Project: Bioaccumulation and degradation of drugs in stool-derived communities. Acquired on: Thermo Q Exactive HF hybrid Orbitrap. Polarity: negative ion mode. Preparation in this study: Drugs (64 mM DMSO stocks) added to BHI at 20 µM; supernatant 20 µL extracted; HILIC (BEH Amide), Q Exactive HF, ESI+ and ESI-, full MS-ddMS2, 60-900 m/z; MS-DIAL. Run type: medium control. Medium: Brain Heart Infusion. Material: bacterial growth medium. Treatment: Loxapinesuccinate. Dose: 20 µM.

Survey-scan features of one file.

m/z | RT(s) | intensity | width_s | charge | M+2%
93.034 | 32 | 4.4e5 | 4 | - | -
391.034 | 32 | 3.9e5 | 2 | - | -
178.050 | 32 | 3.7e5 | 5 | - | -
259.192 | 32 | 3.7e5 | 2 | - | -
232.101 | 32 | 3.1e5 | 3 | - | -
119.975 | 32 | 2.9e5 | 2 | - | -
254.103 | 32 | 2.9e5 | 6 | - | -
253.002 | 32 | 2.9e5 | 2 | - | -
464.163 | 32 | 2.2e5 | 2 | - | -
181.061 | 32 | 2.1e5 | 4 | - | -
396.214 | 32 | 2.1e5 | 4 | - | -
216.088 | 32 | 2.0e5 | 6 | - | -
388.225 | 32 | 1.9e5 | 2 | - | -
219.052 | 32 | 1.9e5 | 6 | - | -
157.067 | 32 | 1.9e5 | 3 | - | -
352.188 | 32 | 1.7e5 | 7 | - | -
179.071 | 32 | 1.6e5 | 5 | - | -
238.108 | 32 | 1.5e6 | 6 | 1 | -
139.003 | 32 | 7.1e5 | 2 | - | -
110.024 | 32 | 5.7e5 | 2 | - | -
152.035 | 32 | 5.3e5 | 2 | - | -
214.072 | 32 | 4.3e5 | 7 | - | -
340.224 | 32 | 3.0e5 | 4 | - | -
322.177 | 32 | 2.2e5 | 5 | - | -
302.140 | 32 | 1.6e5 | 4 | - | -
95.024 | 33 | 6.5e5 | 2 | - | -
512.148 | 33 | 3.3e5 | 2 | - | -
253.119 | 33 | 3.1e5 | 3 | - | -
358.166 | 33 | 2.8e5 | 8 | - | -
297.145 | 33 | 2.7e5 | 4 | - | -
329.234 | 33 | 2.6e5 | 3 | - | -
123.056 | 33 | 1.9e5 | 2 | - | -
466.160 | 33 | 1.9e5 | 3 | - | -
223.109 | 33 | 1.8e5 | 5 | - | -
242.103 | 33 | 1.7e5 | 4 | - | -
182.045 | 33 | 1.7e5 | 2 | - | -
174.055 | 33 | 1.7e5 | 3 | - | -
514.144 | 33 | 1.6e5 | 2 | - | -
355.091 | 33 | 1.6e5 | 3 | - | -
271.999 | 33 | 1.6e5 | 3 | - | -
99.044 | 33 | 1.4e5 | 3 | - | -
369.107 | 33 | 1.3e5 | 2 | - | -
271.130 | 33 | 1.0e6 | 6 | 1 | 38
283.130 | 33 | 4.0e5 | 6 | - | -
188.897 | 33 | 3.5e5 | 2 | - | -
355.128 | 33 | 3.4e5 | 4 | - | -
383.202 | 33 | 2.9e5 | 6 | - | -
299.198 | 33 | 2.6e5 | 3 | - | -
292.119 | 33 | 2.0e5 | 6 | - | -
396.250 | 33 | 1.8e5 | 3 | - | -
369.144 | 33 | 1.6e5 | 3 | - | -
385.160 | 33 | 1.6e5 | 4 | - | -
196.098 | 33 | 1.3e5 | 9 | - | -
126.019 | 33 | 8.8e5 | 2 | - | -
242.013 | 33 | 6.8e5 | 3 | - | -
182.009 | 33 | 6.4e5 | 5 | - | -
173.081 | 33 | 6.0e5 | 3 | - | -
330.135 | 33 | 5.5e5 | 2 | - | -
309.146 | 33 | 3.8e5 | 3 | - | -
208.061 | 33 | 2.0e5 | 5 | - | -
143.071 | 33 | 2.0e5 | 5 | - | -
190.894 | 33 | 2.0e5 | 3 | - | -
252.948 | 33 | 1.9e5 | 5 | - | -
245.093 | 33 | 1.9e5 | 3 | - | -
329.172 | 33 | 1.8e5 | 6 | - | -
266.016 | 33 | 1.7e5 | 3 | - | -
139.006 | 33 | 1.6e5 | 3 | - | -
399.176 | 33 | 1.4e5 | 3 | - | -
319.166 | 33 | 1.4e5 | 8 | - | -
95.024 | 34 | 9.1e5 | 2 | - | -
285.182 | 34 | 8.1e5 | 4 | 1 | -
250.109 | 34 | 7.0e5 | 4 | - | -
71.013 | 34 | 2.8e5 | 5 | - | -
451.293 | 34 | 2.5e5 | 6 | - | -
94.029 | 34 | 1.9e5 | 5 | - | -
315.099 | 34 | 1.8e5 | 5 | - | -
437.291 | 34 | 1.8e5 | 3 | - | -
109.040 | 34 | 1.7e5 | 5 | - | -
188.986 | 34 | 1.6e5 | 6 | - | -
271.109 | 34 | 1.5e5 | 6 | - | -
305.151 | 34 | 1.4e5 | 7 | - | -
271.167 | 34 | 9.9e5 | 6 | - | -
153.030 | 34 | 8.3e5 | 2 | - | -
167.034 | 34 | 6.6e5 | 4 | - | -
275.140 | 34 | 3.7e5 | 5 | - | -
309.125 | 34 | 1.7e5 | 4 | - | -
249.007 | 34 | 1.4e5 | 3 | - | -
185.042 | 35 | 3.8e5 | 4 | - | -
273.088 | 35 | 3.4e5 | 6 | - | -
317.172 | 35 | 3.3e5 | 5 | - | -
257.984 | 35 | 2.2e5 | 3 | - | -
321.146 | 35 | 1.9e5 | 4 | - | -
209.082 | 35 | 1.6e5 | 8 | - | -
71.049 | 35 | 1.4e5 | 3 | - | -
205.073 | 35 | 4.4e5 | 4 | - | -
216.980 | 35 | 4.3e5 | 5 | - | -
199.978 | 35 | 2.4e5 | 5 | - | -
147.044 | 35 | 2.4e5 | 4 | - | -
241.156 | 35 | 2.4e5 | 7 | - | -
143.051 | 35 | 1.9e5 | 4 | - | -
184.043 | 35 | 1.8e5 | 6 | - | -
227.092 | 35 | 1.6e5 | 3 | - | -
341.112 | 35 | 1.6e5 | 6 | - | -
229.033 | 36 | 7.6e5 | 3 | - | -
159.066 | 36 | 5.4e5 | 3 | - | -
207.051 | 36 | 3.3e5 | 4 | - | -
199.072 | 36 | 3.0e5 | 3 | - | -
128.071 | 36 | 2.7e5 | 6 | - | -
108.045 | 36 | 2.6e5 | 6 | - | -
274.093 | 36 | 2.4e5 | 5 | - | -
333.028 | 36 | 2.2e5 | 3 | - | -
168.066 | 36 | 2.2e5 | 5 | - | -
123.019 | 36 | 1.9e5 | 4 | - | -
272.170 | 36 | 1.8e5 | 5 | - | -
258.098 | 36 | 1.6e5 | 7 | - | -
179.046 | 36 | 1.6e5 | 4 | - | -
249.153 | 36 | 1.4e5 | 5 | - | -
250.942 | 36 | 1.4e5 | 2 | - | -
186.023 | 36 | 1.4e6 | 4 | 1 | -
142.032 | 36 | 1.2e6 | 4 | - | -
78.985 | 36 | 1.2e6 | 3 | - | -
260.970 | 36 | 9.2e5 | 3 | - | -
257.114 | 36 | 8.3e5 | 5 | 1 | -
220.098 | 36 | 7.4e5 | 4 | 1 | -
323.098 | 36 | 6.9e5 | 2 | - | -
230.082 | 36 | 5.3e5 | 7 | - | -
255.129 | 36 | 4.9e5 | 9 | - | -
295.086 | 36 | 4.1e5 | 3 | - | -
279.109 | 36 | 3.9e5 | 3 | - | -
272.093 | 36 | 3.1e5 | 11 | - | -
244.029 | 36 | 2.6e5 | 3 | - | -
127.000 | 36 | 2.6e5 | 5 | - | -
180.030 | 36 | 2.6e5 | 4 | - | -
63.961 | 36 | 2.3e5 | 4 | - | -
301.974 | 36 | 2.1e5 | 3 | - | -
377.018 | 36 | 2.0e5 | 2 | - | -
334.151 | 36 | 1.9e5 | 2 | - | -
197.022 | 36 | 1.8e5 | 3 | - | -
227.104 | 36 | 1.7e5 | 8 | - | -
278.103 | 36 | 1.7e5 | 8 | - | -
264.018 | 36 | 1.7e5 | 10 | - | -
326.209 | 36 | 1.4e5 | 8 | - | -
224.999 | 36 | 1.4e5 | 3 | - | -
290.161 | 36 | 1.3e5 | 3 | - | -
305.114 | 36 | 1.4e6 | 6 | 1 | -
228.034 | 36 | 4.8e5 | 8 | - | -
180.981 | 36 | 4.8e5 | 9 | - | -
303.156 | 36 | 4.1e5 | 7 | 1 | -
198.077 | 36 | 3.8e5 | 6 | - | -
262.109 | 36 | 2.8e5 | 4 | - | -
283.166 | 36 | 2.7e5 | 4 | - | -
241.029 | 36 | 2.2e5 | 6 | - | -
339.156 | 36 | 2.2e5 | 6 | - | -
240.086 | 36 | 2.0e5 | 5 | - | -
224.056 | 36 | 2.0e5 | 6 | - | -
421.162 | 36 | 1.9e5 | 2 | - | -
175.097 | 36 | 1.7e5 | 4 | - | -
202.965 | 37 | 5.2e5 | 3 | - | -
171.027 | 37 | 3.6e5 | 3 | - | -
206.997 | 37 | 3.1e5 | 4 | - | -
204.070 | 37 | 2.7e5 | 7 | - | -
185.962 | 37 | 2.6e5 | 3 | - | -
245.097 | 37 | 2.6e5 | 3 | - | -
216.124 | 37 | 2.3e5 | 10 | - | -
212.038 | 37 | 2.2e5 | 5 | - | -
111.957 | 37 | 1.4e5 | 7 | - | -
257.151 | 38 | 1.1e6 | 8 | 1 | -
139.051 | 38 | 7.5e5 | 4 | - | -
125.024 | 38 | 4.0e5 | 5 | - | -
288.109 | 38 | 2.5e5 | 3 | - | -
286.091 | 38 | 2.1e5 | 4 | - | -
369.116 | 38 | 1.4e5 | 3 | - | -
189.858 | 38 | 1.2e6 | 8 | - | -
144.045 | 38 | 7.4e5 | 5 | - | -
318.028 | 38 | 2.0e5 | 3 | - | -
445.194 | 38 | 1.9e5 | 3 | - | -
320.146 | 39 | 1.3e6 | 4 | - | -
334.162 | 39 | 5.3e5 | 4 | 1 | -
235.093 | 39 | 3.6e5 | 3 | - | -
178.965 | 39 | 3.2e5 | 3 | - | -
257.076 | 39 | 2.2e5 | 3 | - | -
141.867 | 39 | 2.1e5 | 7 | - | -
394.141 | 39 | 1.8e5 | 7 | - | -
352.009 | 39 | 2.1e5 | 3 | - | -
349.137 | 39 | 2.5e5 | 3 | - | -
139.039 | 39 | 1.8e5 | 7 | - | -
334.126 | 39 | 1.7e5 | 4 | - | -
185.865 | 39 | 1.5e5 | 5 | - | -
145.050 | 40 | 1.1e6 | 3 | - | -
112.953 | 40 | 7.8e5 | 7 | - | -
195.935 | 40 | 5.7e5 | 5 | - | -
170.884 | 40 | 2.7e5 | 6 | - | -
95.934 | 40 | 1.4e5 | 6 | - | -
131.034 | 40 | 1.4e6 | 3 | - | -
168.886 | 40 | 1.0e6 | 5 | - | -
248.922 | 40 | 9.2e5 | 6 | - | -
290.869 | 40 | 7.6e5 | 4 | - | -
207.918 | 40 | 6.2e5 | 5 | - | -
224.909 | 40 | 5.6e5 | 5 | - | -
61.997 | 40 | 4.8e5 | 3 | - | -
366.152 | 40 | 4.5e5 | 7 | - | -
306.131 | 40 | 4.3e5 | 7 | - | -
103.919 | 40 | 3.6e5 | 5 | - | -
263.850 | 40 | 3.2e5 | 5 | - | -
186.897 | 40 | 3.2e5 | 5 | - | -
232.028 | 40 | 3.2e5 | 7 | - | -
122.893 | 40 | 3.1e5 | 6 | - | -
195.953 | 40 | 2.8e5 | 5 | - | -
255.822 | 40 | 2.4e5 | 5 | - | -
293.097 | 40 | 2.2e5 | 6 | - | -
292.896 | 40 | 2.2e5 | 5 | - | -
191.855 | 40 | 2.0e5 | 5 | - | -
163.928 | 40 | 1.9e5 | 5 | - | -
265.847 | 40 | 1.8e5 | 4 | - | -
257.819 | 40 | 1.8e5 | 6 | - | -
308.966 | 40 | 1.7e5 | 4 | - | -
112.971 | 40 | 1.6e5 | 8 | - | -
351.918 | 40 | 1.6e5 | 5 | - | -
60.474 | 40 | 1.6e5 | 4 | - | -
251.056 | 40 | 1.6e5 | 3 | - | -
208.856 | 40 | 1.5e5 | 7 | - | -
364.137 | 40 | 1.5e5 | 5 | - | -
129.975 | 40 | 1.4e5 | 6 | - | -
124.040 | 41 | 1.3e6 | 6 | 1 | -
239.904 | 41 | 1.2e6 | 5 | - | -
264.088 | 41 | 6.1e5 | 4 | 1 | -
212.884 | 41 | 5.8e5 | 5 | - | -
320.110 | 41 | 4.5e5 | 6 | - | -
240.902 | 41 | 2.8e5 | 4 | - | -
245.895 | 41 | 2.7e5 | 5 | - | -
141.055 | 41 | 2.4e5 | 3 | - | -
121.076 | 41 | 2.3e5 | 3 | - | -
60.475 | 41 | 1.6e5 | 4 | - | -
102.985 | 41 | 5.6e5 | 4 | - | -
213.916 | 41 | 2.4e5 | 5 | - | -
385.993 | 41 | 1.9e5 | 5 | - | -
368.146 | 41 | 1.7e5 | 7 | - | -
114.055 | 42 | 9.9e5 | 9 | - | -
337.993 | 42 | 4.2e5 | 4 | - | -
388.136 | 42 | 2.7e5 | 5 | - | -
167.931 | 42 | 2.0e5 | 8 | - | -
149.912 | 42 | 1.8e5 | 5 | - | -
184.007 | 42 | 1.7e5 | 9 | - | -
272.076 | 42 | 1.5e5 | 4 | - | -
590.247 | 42 | 1.4e5 | 6 | - | -
239.067 | 42 | 1.1e6 | 3 | 1 | -
153.019 | 42 | 3.6e5 | 3 | - | -
290.009 | 42 | 1.7e5 | 5 | - | -
243.060 | 42 | 1.6e5 | 5 | - | -
431.215 | 42 | 1.5e5 | 5 | - | -
253.047 | 42 | 1.4e5 | 4 | - | -
130.050 | 42 | 1.2e6 | 1 | - | -
149.027 | 42 | 9.4e5 | 7 | - | -
221.078 | 42 | 3.7e5 | 4 | - | -
349.116 | 42 | 2.7e5 | 5 | - | -
227.140 | 42 | 2.3e5 | 8 | - | -
241.905 | 42 | 2.1e5 | 5 | - | -
343.126 | 42 | 2.0e5 | 4 | - | -
140.017 | 42 | 1.5e5 | 10 | - | -
265.104 | 43 | 8.7e5 | 5 | - | -
175.061 | 43 | 7.1e5 | 8 | - | -
168.041 | 43 | 4.6e5 | 2 | - | -
269.078 | 43 | 3.3e5 | 5 | - | -
162.939 | 43 | 2.7e5 | 5 | - | -
100.076 | 43 | 1.8e5 | 3 | - | -
256.065 | 43 | 1.7e5 | 6 | - | -
316.102 | 43 | 1.4e5 | 9 | - | -
224.827 | 43 | 1.3e5 | 5 | - | -
128.017 | 43 | 7.9e5 | 5 | - | -
190.050 | 43 | 6.5e5 | 5 | - | -
411.131 | 43 | 3.8e5 | 7 | - | -
104.043 | 43 | 3.6e5 | 4 | - | -
405.199 | 43 | 2.9e5 | 6 | - | -
126.055 | 43 | 2.1e5 | 7 | - | -
179.001 | 43 | 2.0e5 | 8 | - | -
404.105 | 43 | 2.0e5 | 8 | - | -
352.118 | 43 | 1.8e5 | 6 | - | -
362.157 | 43 | 1.7e5 | 5 | - | -
349.902 | 43 | 1.7e5 | 2 | - | -
63.992 | 43 | 1.6e5 | 6 | - | -
102.055 | 43 | 1.5e5 | 3 | - | -
174.002 | 43 | 1.4e5 | 2 | - | -
354.131 | 43 | 1.3e5 | 7 | - | -
322.883 | 43 | 1.3e5 | 3 | - | -
187.042 | 44 | 1.4e6 | 2 | - | -
188.949 | 44 | 1.1e6 | 3 | - | -
193.090 | 44 | 1.1e6 | 6 | 1 | 6
375.189 | 44 | 7.7e5 | 6 | 1 | -
157.011 | 44 | 4.6e5 | 3 | - | -
292.115 | 44 | 3.6e5 | 3 | - | -
320.074 | 44 | 3.4e5 | 3 | - | -
186.045 | 44 | 3.0e5 | 3 | - | -
417.199 | 44 | 2.1e5 | 7 | - | -
280.130 | 44 | 2.1e5 | 4 | - | -
112.040 | 44 | 2.1e5 | 6 | - | -
232.975 | 44 | 1.9e5 | 2 | - | -
299.088 | 44 | 1.7e5 | 5 | - | -
255.062 | 44 | 1.6e5 | 5 | - | -
448.184 | 44 | 1.5e5 | 3 | - | -
197.093 | 44 | 1.4e5 | 10 | - | -
360.141 | 44 | 1.3e5 | 6 | - | -
68.995 | 44 | 1.5e6 | 23 | - | -
90.027 | 44 | 9.6e5 | 3 | - | -
218.013 | 44 | 9.4e5 | 3 | - | -
216.056 | 44 | 6.6e5 | 3 | - | -
209.066 | 44 | 5.0e5 | 3 | - | -
89.040 | 44 | 3.2e5 | 3 | - | -
144.959 | 44 | 2.9e5 | 3 | - | -
91.028 | 44 | 2.6e5 | 3 | - | -
111.008 | 44 | 2.0e5 | 3 | - | -
362.993 | 44 | 1.6e5 | 2 | - | -
306.094 | 44 | 1.5e5 | 5 | - | -
125.035 | 44 | 6.0e5 | 5 | - | -
175.097 | 44 | 4.7e5 | 3 | - | -
89.009 | 44 | 3.5e5 | 4 | - | -
246.078 | 44 | 2.7e5 | 6 | - | -
286.120 | 44 | 2.5e5 | 6 | - | -
190.017 | 44 | 2.5e5 | 7 | - | -
91.054 | 44 | 2.0e5 | 6 | - | -
99.008 | 44 | 1.7e5 | 11 | - | -
527.251 | 45 | 4.6e5 | 5 | 1 | -
268.060 | 45 | 3.4e5 | 3 | - | -
184.097 | 45 | 3.4e5 | 4 | - | -
342.172 | 45 | 2.8e5 | 3 | - | -
170.045 | 45 | 2.2e5 | 4 | - | -
291.200 | 45 | 1.8e5 | 7 | - | -
83.013 | 45 | 1.6e5 | 4 | - | -
250.072 | 45 | 7.4e5 | 5 | - | -
386.198 | 45 | 2.6e5 | 3 | - | -
297.146 | 45 | 2.0e5 | 6 | - | -
385.188 | 45 | 1.6e5 | 5 | - | -
158.120 | 45 | 1.6e5 | 4 | - | -
289.121 | 45 | 1.5e5 | 9 | - | -
246.067 | 46 | 1.2e6 | 3 | - | -
94.994 | 46 | 1.2e6 | 4 | - | -
183.035 | 46 | 1.1e6 | 3 | - | -
71.013 | 46 | 4.9e5 | 4 | - | -
303.125 | 46 | 3.9e5 | 4 | - | -
155.011 | 46 | 3.3e5 | 4 | - | -
152.035 | 46 | 3.1e5 | 6 | - | -
332.125 | 46 | 2.6e5 | 7 | - | -
249.098 | 46 | 2.4e5 | 4 | - | -
159.007 | 46 | 2.3e5 | 6 | - | -
181.069 | 46 | 2.2e5 | 6 | - | -
233.084 | 46 | 1.8e5 | 3 | - | -
145.031 | 46 | 1.8e5 | 5 | - | -
127.005 | 46 | 1.5e5 | 7 | - | -
233.028 | 46 | 1.5e5 | 3 | - | -
163.039 | 46 | 1.4e6 | 5 | 1 | -
111.019 | 46 | 1.3e6 | 2 | - | -
245.093 | 46 | 5.6e5 | 4 | 1 | -
290.034 | 46 | 4.5e5 | 5 | - | -
243.099 | 46 | 4.4e5 | 8 | - | -
183.070 | 46 | 4.3e5 | 5 | - | -
216.930 | 46 | 4.1e5 | 3 | - | -
127.000 | 46 | 3.2e5 | 8 | - | -
230.960 | 46 | 2.1e5 | 2 | - | -
289.141 | 46 | 2.1e5 | 5 | - | -
277.184 | 46 | 2.1e5 | 7 | - | -
289.074 | 46 | 1.6e5 | 3 | - | -
317.078 | 46 | 1.5e5 | 4 | - | -
259.130 | 46 | 1.4e5 | 7 | - | -
183.126 | 47 | 1.3e6 | 3 | - | -
87.044 | 47 | 9.4e5 | 3 | - | -
250.108 | 47 | 9.3e5 | 4 | 1 | -
411.103 | 47 | 4.5e5 | 3 | - | -
173.056 | 47 | 2.2e5 | 2 | - | -
160.841 | 47 | 1.8e5 | 5 | - | -
281.115 | 47 | 1.7e5 | 6 | - | -
434.198 | 47 | 1.6e5 | 3 | - | -
371.016 | 47 | 1.4e5 | 3 | - | -
429.183 | 47 | 1.4e5 | 3 | - | -
348.169 | 47 | 1.3e5 | 3 | - | -
180.066 | 47 | 1.5e6 | 16 | - | -
253.002 | 47 | 1.4e6 | 3 | - | -
138.055 | 47 | 4.1e5 | 13 | - | -
147.026 | 47 | 3.9e5 | 4 | - | -
208.061 | 47 | 3.7e5 | 7 | - | -
358.167 | 47 | 3.5e5 | 2 | - | -
303.083 | 47 | 3.2e5 | 3 | - | -
237.096 | 47 | 2.7e5 | 10 | - | -
137.035 | 47 | 1.4e5 | 5 | - | -
209.093 | 47 | 1.4e5 | 5 | - | -
201.088 | 47 | 5.8e5 | 5 | - | -
317.125 | 47 | 3.8e5 | 3 | - | -
184.079 | 47 | 3.5e5 | 3 | - | -
496.283 | 47 | 3.4e5 | 4 | - | -
237.041 | 47 | 3.1e5 | 4 | - | -
345.135 | 47 | 2.2e5 | 2 | - | -
245.049 | 47 | 1.6e5 | 2 | - | -
302.144 | 47 | 1.6e5 | 5 | - | -
376.157 | 48 | 9.4e5 | 3 | 1 | -
251.070 | 48 | 7.2e5 | 5 | - | -
232.119 | 48 | 6.4e5 | 3 | - | -
219.059 | 48 | 6.2e5 | 4 | - | -
255.135 | 48 | 5.8e5 | 5 | - | -
283.007 | 48 | 3.3e5 | 5 | - | -
297.075 | 48 | 3.2e5 | 3 | - | -
195.077 | 48 | 3.0e5 | 5 | - | -
467.097 | 48 | 2.8e5 | 4 | - | -
